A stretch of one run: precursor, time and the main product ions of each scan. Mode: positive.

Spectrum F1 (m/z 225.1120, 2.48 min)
{"peaks": [[99.006, 8], [105.022, 11], [105.069, 13], [126.047, 8], [143.095, 13], [147.119, 11], [149.099, 13], [159.976, 6], [179.109, 9], [179.165, 4], [182.985, 10], [195.005, 9], [207.100, 25], [207.768, 3], [209.089, 11], [225.108, 100]]}

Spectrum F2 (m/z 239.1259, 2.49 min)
{"peaks": [[81.070, 30], [95.063, 28], [105.031, 30], [137.096, 30], [141.158, 24], [159.072, 29], [163.056, 18], [163.078, 100], [177.113, 24], [181.129, 23], [182.070, 28], [193.114, 32], [205.113, 20], [209.105, 19], [213.056, 18], [220.102, 32], [221.038, 21], [222.176, 30], [223.104, 28], [223.130, 18], [223.191, 15]]}

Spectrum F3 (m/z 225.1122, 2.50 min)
{"peaks": [[95.093, 18], [99.037, 15], [121.095, 10], [123.075, 15], [123.113, 10], [125.102, 12], [139.044, 9], [143.098, 14], [151.060, 8], [151.108, 8], [161.122, 9], [161.135, 8], [162.122, 13], [169.058, 8], [170.970, 9], [189.134, 7], [191.107, 10], [195.068, 11], [197.092, 6], [198.088, 14], [207.090, 13], [207.114, 11], [207.139, 28], [209.082, 8], [209.141, 11], [212.970, 12], [225.110, 100]]}

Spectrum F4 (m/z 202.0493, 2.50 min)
{"peaks": [[157.044, 69], [169.083, 59], [171.033, 33], [179.116, 54], [180.005, 25], [183.097, 100], [183.182, 13], [187.089, 39], [189.042, 42]]}

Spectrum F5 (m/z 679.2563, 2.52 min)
{"peaks": [[93.034, 3], [149.050, 3], [181.049, 4], [243.098, 2], [254.082, 2], [257.106, 3], [272.977, 3], [295.070, 3], [301.075, 3], [309.101, 3], [315.112, 3], [336.089, 2], [336.939, 3], [337.064, 8], [337.101, 58], [338.058, 2], [338.109, 14], [339.168, 2], [344.976, 2], [365.135, 100], [366.135, 24], [366.294, 3], [367.148, 3], [367.174, 3], [367.204, 2], [374.057, 2], [401.086, 2], [409.159, 2], [423.145, 2], [425.114, 2], [429.044, 2], [445.233, 2], [463.156, 2], [489.248, 3], [660.269, 2], [666.302, 4]]}

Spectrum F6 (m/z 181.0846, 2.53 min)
{"peaks": [[157.970, 9], [159.970, 12], [163.152, 12], [165.090, 10], [181.081, 100]]}

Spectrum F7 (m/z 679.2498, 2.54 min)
{"peaks": [[163.071, 2], [228.036, 2], [235.169, 3], [267.120, 2], [284.945, 2], [297.173, 2], [299.048, 3], [313.122, 2], [327.103, 2], [329.195, 1], [337.103, 59], [337.153, 3], [338.015, 2], [338.108, 31], [339.111, 3], [339.955, 2], [347.034, 2], [351.105, 2], [364.986, 3], [365.060, 8], [365.133, 100], [365.241, 2], [366.140, 21], [367.131, 5], [381.171, 2], [393.018, 2], [397.075, 2], [397.127, 2], [417.088, 3], [421.127, 2], [441.217, 2], [468.200, 2], [497.039, 2], [521.090, 3], [551.798, 3], [572.191, 2]]}

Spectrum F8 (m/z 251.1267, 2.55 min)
{"peaks": [[105.012, 14], [120.854, 3], [121.105, 8], [125.067, 10], [141.088, 10], [167.109, 6], [201.152, 4], [203.058, 7], [206.080, 11], [206.122, 10], [209.110, 10], [227.998, 7], [232.138, 8], [235.103, 9], [247.044, 9], [247.076, 7], [251.129, 100]]}

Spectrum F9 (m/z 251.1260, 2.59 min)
{"peaks": [[121.066, 9], [175.138, 7], [176.098, 14], [181.055, 8], [186.143, 7], [190.104, 9], [191.078, 7], [199.103, 8], [202.101, 13], [207.086, 8], [213.991, 8], [215.014, 9], [215.093, 9], [217.045, 10], [217.189, 5], [232.065, 5], [232.101, 6], [232.130, 9], [233.161, 6], [234.086, 10], [235.057, 6], [235.128, 5], [247.089, 7], [251.128, 100]]}

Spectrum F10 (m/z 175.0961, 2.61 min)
{"peaks": [[111.078, 15], [130.969, 7], [139.063, 6], [157.054, 5], [157.082, 13], [175.100, 100]]}

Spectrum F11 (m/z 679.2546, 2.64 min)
{"peaks": [[169.083, 3], [171.037, 4], [178.004, 3], [181.090, 5], [182.015, 3], [203.098, 5], [216.070, 3], [249.062, 3], [287.092, 5], [291.046, 3], [293.112, 3], [297.172, 3], [305.104, 3], [305.175, 3], [328.123, 4], [328.825, 3], [337.041, 6], [337.104, 64], [337.159, 3], [338.040, 3], [338.111, 12], [341.128, 3], [346.072, 3], [365.040, 4], [365.081, 13], [365.134, 100], [365.201, 3], [366.131, 31], [366.212, 3], [367.199, 5], [377.089, 3], [383.200, 3], [413.099, 3], [419.011, 3], [441.060, 3], [506.172, 3]]}

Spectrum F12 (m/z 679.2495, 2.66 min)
{"peaks": [[106.084, 2], [152.062, 2], [185.009, 2], [243.096, 2], [247.136, 2], [249.121, 2], [267.109, 2], [269.127, 3], [281.140, 2], [297.118, 3], [300.140, 2], [305.130, 2], [336.754, 2], [337.104, 53], [338.053, 2], [338.113, 13], [344.069, 2], [357.129, 3], [365.007, 3], [365.135, 100], [366.011, 2], [366.066, 4], [366.138, 22], [367.144, 5], [372.061, 2], [385.188, 2], [388.025, 3], [423.199, 2], [436.990, 2], [437.170, 2], [457.187, 2], [522.130, 2], [523.104, 2], [563.204, 3], [565.067, 3], [569.194, 2]]}

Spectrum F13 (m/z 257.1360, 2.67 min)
{"peaks": [[103.079, 9], [112.091, 5], [123.050, 9], [147.028, 9], [163.083, 11], [165.089, 9], [167.110, 8], [170.069, 14], [177.090, 9], [181.069, 8], [204.038, 7], [206.896, 12], [213.117, 4], [215.042, 7], [217.082, 13], [223.185, 6], [233.073, 11], [235.088, 6], [239.126, 10], [241.154, 7], [242.011, 9], [249.076, 7], [251.057, 10], [257.132, 100]]}

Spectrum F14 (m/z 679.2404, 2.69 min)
{"peaks": [[201.082, 2], [249.124, 2], [301.089, 2], [313.127, 3], [325.103, 2], [337.104, 32], [338.105, 17], [339.104, 2], [340.184, 2], [351.154, 2], [353.164, 2], [353.194, 2], [363.174, 2], [363.197, 3], [363.231, 2], [365.029, 2], [365.070, 4], [365.135, 100], [366.090, 2], [366.142, 17], [367.140, 4], [367.178, 2], [367.212, 4], [368.116, 2], [369.181, 3], [369.208, 1], [407.173, 2], [424.172, 2], [437.068, 2], [447.101, 2], [459.135, 3], [478.152, 1], [480.099, 2], [526.106, 2], [579.234, 2], [597.220, 2]]}

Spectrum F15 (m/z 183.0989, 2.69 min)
{"peaks": [[113.966, 14], [123.046, 11], [125.098, 5], [141.940, 6], [159.971, 36], [161.009, 5], [167.095, 9], [183.098, 100]]}

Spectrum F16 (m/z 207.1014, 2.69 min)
{"peaks": [[93.069, 8], [99.038, 10], [105.032, 10], [109.056, 11], [131.845, 7], [147.048, 12], [155.101, 9], [160.076, 3], [160.978, 9], [189.141, 8], [191.140, 7], [197.004, 11], [207.098, 100]]}

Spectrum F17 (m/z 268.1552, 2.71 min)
{"peaks": [[95.082, 3], [113.062, 3], [129.087, 4], [132.094, 4], [141.051, 4], [142.843, 4], [147.019, 5], [157.075, 4], [159.082, 16], [163.082, 4], [170.077, 6], [171.034, 3], [173.052, 7], [185.113, 4], [186.067, 4], [187.071, 11], [188.084, 7], [189.085, 9], [190.047, 4], [203.068, 7], [203.107, 7], [204.084, 3], [205.071, 3], [207.081, 3], [209.124, 4], [219.101, 6], [229.966, 6], [231.087, 4], [231.113, 4], [231.208, 3], [232.106, 3], [237.115, 4], [249.012, 5], [249.072, 14], [249.113, 100], [250.117, 27]]}

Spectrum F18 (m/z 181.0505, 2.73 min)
{"peaks": [[106.039, 3], [110.034, 6], [135.060, 4], [138.033, 6], [159.977, 6], [162.058, 14], [177.983, 5], [181.048, 100]]}

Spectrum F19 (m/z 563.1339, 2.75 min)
{"peaks": [[149.065, 8], [151.106, 9], [181.049, 18], [203.034, 7], [208.124, 8], [221.049, 12], [232.095, 10], [247.099, 8], [248.106, 7], [249.073, 16], [249.115, 6], [252.115, 12], [261.113, 9], [265.141, 7], [295.152, 7], [299.137, 7], [320.107, 7], [320.152, 6], [323.100, 7], [323.127, 6], [333.140, 7], [335.050, 7], [337.044, 8], [337.063, 12], [337.103, 98], [338.103, 22], [342.141, 11], [345.220, 8], [365.091, 20], [365.126, 13], [371.059, 7], [373.046, 6], [395.080, 6], [409.056, 10], [432.195, 7], [563.138, 100]]}

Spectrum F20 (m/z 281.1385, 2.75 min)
{"peaks": [[93.069, 4], [109.068, 3], [111.086, 4], [125.065, 5], [125.131, 4], [127.095, 5], [127.114, 6], [131.059, 5], [152.114, 6], [159.089, 5], [165.082, 7], [167.073, 3], [175.067, 4], [177.092, 5], [179.054, 3], [183.102, 4], [189.085, 7], [206.053, 4], [209.076, 3], [218.994, 5], [220.048, 5], [221.157, 5], [223.211, 3], [235.154, 4], [245.219, 4], [247.245, 5], [248.121, 4], [253.106, 5], [258.104, 5], [262.106, 4], [263.094, 5], [265.144, 4], [265.257, 6], [278.102, 6], [279.108, 4], [281.134, 100]]}

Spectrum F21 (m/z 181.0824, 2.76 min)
{"peaks": [[82.080, 9], [97.973, 18], [127.066, 8], [142.010, 9], [159.956, 10], [159.970, 11], [181.081, 100]]}

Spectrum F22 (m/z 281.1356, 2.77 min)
{"peaks": [[99.052, 8], [100.044, 5], [139.114, 4], [151.113, 5], [152.034, 3], [153.167, 4], [159.115, 5], [163.146, 6], [165.091, 7], [183.104, 5], [185.122, 5], [191.057, 4], [193.117, 5], [207.147, 3], [211.098, 4], [225.158, 4], [226.273, 1], [227.210, 3], [227.901, 2], [263.194, 4], [265.091, 4], [265.117, 4], [265.213, 4], [265.260, 12], [281.134, 100]]}

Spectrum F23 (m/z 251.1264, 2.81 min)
{"peaks": [[108.082, 72], [123.080, 74], [126.830, 32], [127.049, 72], [155.108, 80], [161.057, 61], [162.097, 93], [169.121, 93], [173.065, 45], [185.034, 70], [189.123, 100], [189.983, 68], [194.996, 55], [207.084, 66], [209.110, 50], [233.083, 74], [234.091, 47], [235.044, 77], [235.124, 80], [241.127, 47]]}

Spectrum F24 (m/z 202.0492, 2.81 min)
{"peaks": [[122.076, 12], [183.100, 7], [184.122, 20], [184.147, 17], [190.114, 27], [202.045, 100]]}

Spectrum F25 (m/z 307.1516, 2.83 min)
{"peaks": [[105.032, 6], [122.022, 6], [133.087, 7], [167.073, 6], [167.088, 5], [167.207, 5], [173.064, 7], [182.022, 9], [190.889, 4], [197.017, 4], [207.099, 6], [211.096, 7], [214.119, 4], [217.075, 5], [233.120, 6], [239.090, 6], [245.146, 9], [249.099, 10], [265.126, 5], [265.154, 4], [267.043, 4], [279.229, 5], [283.024, 5], [289.107, 9], [305.144, 4], [305.205, 6], [305.248, 5], [307.153, 100]]}

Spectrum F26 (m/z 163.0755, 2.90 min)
{"peaks": [[89.062, 36], [101.097, 39], [105.034, 10], [107.069, 83], [119.095, 15], [121.070, 10], [142.061, 19], [160.055, 17], [163.073, 100]]}

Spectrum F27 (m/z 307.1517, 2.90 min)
{"peaks": [[137.058, 13], [145.044, 17], [175.067, 11], [181.033, 16], [195.122, 14], [207.043, 16], [207.097, 17], [209.117, 11], [217.103, 11], [223.087, 13], [225.120, 5], [245.105, 11], [247.001, 9], [249.093, 16], [253.009, 12], [256.995, 12], [259.071, 13], [259.097, 18], [263.057, 15], [270.156, 5], [271.169, 10], [271.189, 9], [279.068, 12], [283.135, 14], [285.023, 19], [289.086, 10], [289.223, 11], [291.077, 4], [291.102, 6], [291.154, 10], [305.133, 17], [305.235, 25], [307.153, 100]]}

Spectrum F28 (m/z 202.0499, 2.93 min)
{"peaks": [[87.075, 11], [135.016, 10], [155.106, 11], [166.055, 3], [174.047, 5], [178.996, 10], [202.050, 100]]}

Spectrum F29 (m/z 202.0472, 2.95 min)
{"peaks": [[85.098, 9], [88.940, 3], [141.097, 10], [184.075, 11], [184.131, 23], [185.030, 11], [187.995, 9], [202.048, 100]]}

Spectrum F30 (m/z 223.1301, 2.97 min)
{"peaks": [[100.052, 6], [111.119, 3], [113.063, 4], [125.095, 3], [137.100, 3], [158.986, 2], [161.081, 3], [165.130, 2], [178.083, 3], [181.117, 2], [183.098, 3], [204.103, 2], [205.132, 2], [207.104, 3], [216.027, 4], [217.066, 4], [223.131, 100]]}

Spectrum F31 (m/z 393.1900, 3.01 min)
{"peaks": [[99.035, 6], [143.094, 8], [175.072, 6], [185.103, 5], [191.065, 7], [192.073, 7], [193.994, 6], [197.073, 5], [199.048, 5], [209.107, 5], [215.041, 5], [221.067, 5], [244.075, 10], [245.067, 6], [247.008, 5], [248.088, 5], [249.110, 4], [267.063, 6], [275.163, 7], [279.155, 4], [289.074, 5], [303.221, 8], [307.061, 6], [319.127, 5], [327.103, 6], [328.085, 5], [337.109, 5], [337.159, 7], [338.110, 5], [359.156, 5], [375.195, 5], [375.237, 5], [377.201, 10], [391.100, 5], [391.195, 5], [393.186, 100]]}

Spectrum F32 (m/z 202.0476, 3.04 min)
{"peaks": [[91.047, 9], [97.968, 15], [105.036, 12], [145.068, 15], [174.083, 6], [202.048, 100]]}

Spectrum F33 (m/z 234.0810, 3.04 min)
{"peaks": [[105.022, 39], [109.091, 26], [110.106, 46], [115.059, 37], [151.116, 59], [152.118, 28], [156.054, 26], [173.049, 32], [173.066, 64], [174.043, 25], [174.071, 27], [179.036, 28], [179.110, 27], [179.819, 11], [191.061, 30], [197.126, 30], [205.078, 52], [215.132, 100], [216.110, 24], [217.082, 30]]}

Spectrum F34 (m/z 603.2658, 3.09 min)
{"peaks": [[181.055, 1], [209.051, 2], [227.059, 13], [228.062, 3], [233.077, 2], [239.062, 1], [245.069, 19], [246.042, 1], [246.068, 1], [263.077, 24], [263.138, 1], [264.051, 1], [264.083, 3], [291.124, 1], [337.080, 2], [337.103, 2], [343.084, 1], [343.108, 1], [365.137, 3], [395.204, 4], [396.192, 2], [397.164, 2], [414.304, 1], [415.164, 100], [416.169, 19], [417.161, 3], [418.173, 1], [429.170, 1], [433.183, 4], [434.177, 2], [456.188, 1], [573.220, 1], [601.096, 1]]}

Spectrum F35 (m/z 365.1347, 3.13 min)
{"peaks": [[79.021, 1], [90.065, 3], [105.040, 4], [131.051, 2], [133.088, 4], [137.056, 3], [137.099, 2], [148.080, 3], [167.064, 3], [175.020, 2], [221.054, 2], [223.129, 2], [226.112, 3], [243.044, 1], [251.068, 3], [251.105, 2], [251.129, 2], [263.085, 2], [283.182, 2], [286.971, 2], [291.148, 2], [295.132, 2], [307.153, 2], [309.164, 1], [315.110, 3], [317.067, 1], [337.217, 2], [337.810, 1], [345.053, 2], [347.179, 3], [348.213, 2], [354.208, 2], [357.226, 2], [363.124, 1], [363.177, 2], [365.130, 100]]}

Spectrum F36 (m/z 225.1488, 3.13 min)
{"peaks": [[99.040, 7], [99.066, 8], [123.009, 5], [124.091, 7], [135.081, 9], [137.098, 20], [150.090, 4], [155.091, 8], [163.061, 12], [166.102, 18], [167.105, 9], [200.011, 10], [201.016, 3], [207.096, 17], [207.136, 80], [208.130, 15], [208.212, 3], [209.136, 8], [223.125, 7], [225.145, 100]]}

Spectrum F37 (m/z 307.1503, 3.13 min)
{"peaks": [[107.054, 5], [111.036, 4], [181.054, 5], [208.066, 4], [215.034, 4], [245.060, 2], [253.072, 2], [261.073, 3], [270.118, 6], [274.102, 1], [277.221, 5], [289.139, 9], [291.109, 5], [291.167, 5], [305.127, 10], [305.232, 4], [307.146, 100]]}

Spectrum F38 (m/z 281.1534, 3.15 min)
{"peaks": [[95.086, 7], [107.050, 100], [108.055, 14], [121.037, 6], [121.069, 9], [123.033, 7], [133.066, 36], [147.081, 22], [149.097, 6], [153.114, 8], [158.993, 7], [161.094, 27], [162.976, 6], [163.092, 7], [167.146, 7], [171.098, 7], [173.100, 9], [177.012, 6], [181.002, 8], [185.032, 6], [187.058, 10], [187.109, 63], [188.118, 11], [189.027, 7], [191.171, 6], [206.972, 8], [217.053, 7], [235.126, 6], [247.063, 7], [247.232, 9], [249.007, 6], [263.039, 6], [265.132, 6], [265.235, 10], [265.251, 14], [279.118, 7]]}

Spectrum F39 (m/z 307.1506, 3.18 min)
{"peaks": [[91.050, 6], [99.046, 7], [149.060, 8], [152.148, 5], [203.038, 3], [231.024, 4], [237.110, 3], [238.129, 6], [245.140, 4], [253.165, 5], [272.131, 6], [274.096, 7], [282.993, 4], [286.110, 3], [287.104, 6], [289.147, 13], [290.093, 7], [302.120, 7], [305.129, 12], [307.152, 100]]}

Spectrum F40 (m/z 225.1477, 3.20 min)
{"peaks": [[95.076, 9], [113.075, 10], [119.083, 8], [182.898, 7], [183.107, 7], [191.123, 5], [207.105, 8], [207.145, 9], [208.134, 5], [209.131, 10], [209.151, 5], [225.145, 100]]}

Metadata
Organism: Homo sapiens
MS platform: maXis
Study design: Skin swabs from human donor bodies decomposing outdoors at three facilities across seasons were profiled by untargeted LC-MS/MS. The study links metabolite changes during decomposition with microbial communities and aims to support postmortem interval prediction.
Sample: extract: 80% methanol; treatment: decomposition of donor body outdoors; clinical group: deceased; material: skin swab; method: reverse phase C18, positive ESI, maXis II
Data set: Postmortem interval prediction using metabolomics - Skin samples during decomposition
